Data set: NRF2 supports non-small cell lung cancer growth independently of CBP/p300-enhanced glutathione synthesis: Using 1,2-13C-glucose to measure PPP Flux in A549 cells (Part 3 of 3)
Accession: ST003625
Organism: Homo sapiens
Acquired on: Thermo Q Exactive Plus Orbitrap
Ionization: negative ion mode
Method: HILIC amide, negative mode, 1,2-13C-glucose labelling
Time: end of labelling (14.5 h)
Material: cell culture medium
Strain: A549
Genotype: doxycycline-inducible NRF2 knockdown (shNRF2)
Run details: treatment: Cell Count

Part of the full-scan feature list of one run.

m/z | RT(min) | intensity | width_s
117.019 | 0.12 | 2.0e6 | 1
114.935 | 0.14 | 1.6e7 | 1
337.906 | 0.14 | 2.7e6 | 1
94.004 | 0.14 | 1.7e6 | 1
134.894 | 0.14 | 2.6e6 | 2
248.973 | 0.15 | 7.7e7 | 41
141.016 | 0.15 | 5.1e6 | 4
61.017 | 0.15 | 4.2e6 | 5
158.911 | 0.15 | 2.3e6 | 25
160.911 | 0.15 | 2.1e6 | 30
61.987 | 0.15 | 9.8e6 | 1
146.965 | 0.15 | 3.3e6 | 18
60.016 | 0.16 | 9.1e6 | 3
61.987 | 0.16 | 6.8e6 | 2
106.040 | 0.19 | 6.4e6 | 1
60.016 | 0.22 | 8.8e6 | 4
106.040 | 0.22 | 3.7e6 | 1
65.013 | 0.23 | 3.4e6 | 2
61.987 | 0.24 | 7.2e6 | 2
106.040 | 0.25 | 5.7e6 | 1
60.016 | 0.26 | 6.6e6 | 2
65.013 | 0.26 | 4.3e6 | 3
61.987 | 0.29 | 6.8e6 | 3
141.016 | 0.29 | 3.8e6 | 2
60.016 | 0.30 | 8.1e6 | 1
60.016 | 0.31 | 7.2e6 | 2
65.013 | 0.31 | 2.6e6 | 2
60.016 | 0.33 | 7.3e6 | 1
61.017 | 0.34 | 2.7e6 | 2
60.016 | 0.35 | 7.6e6 | 2
106.040 | 0.36 | 1.2e7 | 2
61.987 | 0.38 | 6.0e6 | 2
141.016 | 0.39 | 3.6e6 | 4
60.016 | 0.39 | 7.4e6 | 4
106.040 | 0.40 | 9.4e6 | 1
65.013 | 0.41 | 3.6e6 | 2
61.987 | 0.41 | 7.8e6 | 5
60.016 | 0.41 | 7.7e6 | 3
194.905 | 0.41 | 3.1e6 | 25
109.040 | 0.42 | 1.9e6 | 1
